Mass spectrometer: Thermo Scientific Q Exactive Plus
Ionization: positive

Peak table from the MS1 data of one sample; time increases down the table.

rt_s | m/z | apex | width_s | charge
624 | 510.570 | 2.3e6 | 6 | -
624 | 529.590 | 2.2e6 | 4 | -
624 | 497.801 | 7.9e5 | 4 | -
624 | 693.430 | 7.9e5 | 4 | 3
624 | 502.057 | 7.7e5 | 6 | 1
624 | 506.063 | 7.4e5 | 6 | 2
624 | 501.807 | 7.3e5 | 6 | 2
624 | 511.072 | 5.9e5 | 5 | -
624 | 353.248 | 5.6e5 | 4 | 1
624 | 668.739 | 4.7e5 | 5 | 3
624 | 194.154 | 4.5e5 | 4 | -
625 | 516.319 | 3.2e6 | 4 | 1
625 | 524.581 | 3.1e6 | 4 | 2
625 | 520.575 | 3.0e6 | 4 | -
625 | 520.324 | 2.9e6 | 4 | 2
625 | 511.811 | 2.6e6 | 4 | 2
625 | 699.105 | 1.7e6 | 4 | 3
625 | 475.772 | 1.1e6 | 5 | -
625 | 532.666 | 1.1e6 | 5 | -
625 | 525.334 | 8.8e5 | 4 | -
625 | 521.077 | 8.8e5 | 4 | -
625 | 516.820 | 8.4e5 | 4 | 2
625 | 687.755 | 7.1e5 | 4 | 3
625 | 682.079 | 6.2e5 | 4 | 3
625 | 467.258 | 5.4e5 | 6 | -
625 | 526.657 | 4.5e5 | 6 | 3
626 | 504.272 | 1.1e6 | 7 | 2
626 | 420.259 | 5.1e5 | 4 | 1
626 | 664.398 | 4.4e5 | 6 | 3
627 | 521.577 | 2.3e6 | 6 | 2
627 | 508.807 | 7.9e5 | 5 | -
627 | 689.090 | 7.7e5 | 6 | 3
627 | 508.556 | 7.6e5 | 5 | 2
627 | 513.064 | 7.5e5 | 6 | -
627 | 512.813 | 6.7e5 | 6 | 2
627 | 527.325 | 3.2e6 | 4 | -
627 | 535.838 | 3.2e6 | 4 | -
627 | 527.074 | 3.1e6 | 3 | 2
627 | 535.587 | 2.9e6 | 4 | 2
627 | 523.068 | 2.9e6 | 3 | -
627 | 531.331 | 2.8e6 | 3 | 2
627 | 531.581 | 2.8e6 | 4 | -
627 | 540.596 | 2.7e6 | 3 | -
627 | 532.332 | 2.7e6 | 9 | -
627 | 521.327 | 2.5e6 | 6 | 2
627 | 522.817 | 2.4e6 | 3 | 2
627 | 713.780 | 1.5e6 | 3 | 3
627 | 527.826 | 8.9e5 | 3 | -
627 | 532.083 | 8.5e5 | 4 | -
627 | 523.570 | 8.2e5 | 3 | -
627 | 536.340 | 7.9e5 | 5 | -
627 | 504.551 | 7.4e5 | 5 | -
627 | 504.300 | 7.1e5 | 5 | 2
627 | 702.429 | 6.0e5 | 3 | 3
627 | 708.105 | 5.6e5 | 4 | 3
627 | 696.754 | 4.7e5 | 4 | 3
628 | 532.795 | 2.8e6 | 4 | 2
628 | 524.282 | 1.4e6 | 4 | 2
628 | 547.007 | 9.1e5 | 6 | 3
629 | 609.328 | 4.9e5 | 10 | 1
630 | 546.845 | 3.3e6 | 4 | 2
630 | 546.594 | 3.1e6 | 4 | 2
630 | 542.588 | 3.1e6 | 4 | -
630 | 538.331 | 3.0e6 | 4 | -
630 | 538.081 | 3.0e6 | 4 | 2
630 | 533.824 | 2.7e6 | 4 | 2
630 | 542.337 | 2.7e6 | 4 | 2
630 | 534.075 | 2.5e6 | 4 | 2
630 | 532.583 | 2.3e6 | 6 | -
630 | 551.602 | 2.2e6 | 4 | -
630 | 532.834 | 1.2e6 | 6 | -
630 | 728.456 | 1.1e6 | 4 | 3
630 | 519.563 | 9.6e5 | 4 | 2
630 | 524.070 | 8.9e5 | 4 | -
630 | 543.089 | 8.7e5 | 4 | -
630 | 523.820 | 8.4e5 | 6 | 2
630 | 538.833 | 8.3e5 | 4 | -
630 | 528.327 | 8.2e5 | 6 | -
630 | 515.306 | 7.9e5 | 6 | 2
630 | 515.557 | 6.7e5 | 4 | 1
630 | 519.814 | 6.5e5 | 5 | -
630 | 703.765 | 6.5e5 | 6 | 3
630 | 533.085 | 6.5e5 | 6 | -
631 | 561.683 | 1.0e6 | 5 | 3
631 | 526.286 | 9.6e5 | 8 | 2
631 | 418.207 | 8.6e5 | 5 | 1
632 | 543.590 | 2.7e6 | 6 | -
632 | 543.339 | 2.3e6 | 6 | 2
632 | 554.809 | 2.3e6 | 5 | 2
632 | 546.295 | 1.1e6 | 5 | 2
632 | 539.333 | 1.0e6 | 6 | -
632 | 535.077 | 8.9e5 | 5 | 1
632 | 530.821 | 7.9e5 | 5 | -
632 | 544.091 | 7.3e5 | 6 | -
632 | 526.313 | 7.2e5 | 5 | 2
632 | 525.071 | 5.1e5 | 6 | 2
632 | 524.820 | 4.7e5 | 6 | 2
633 | 553.595 | 3.1e6 | 4 | -
633 | 557.852 | 3.0e6 | 4 | -
633 | 549.338 | 3.0e6 | 4 | -
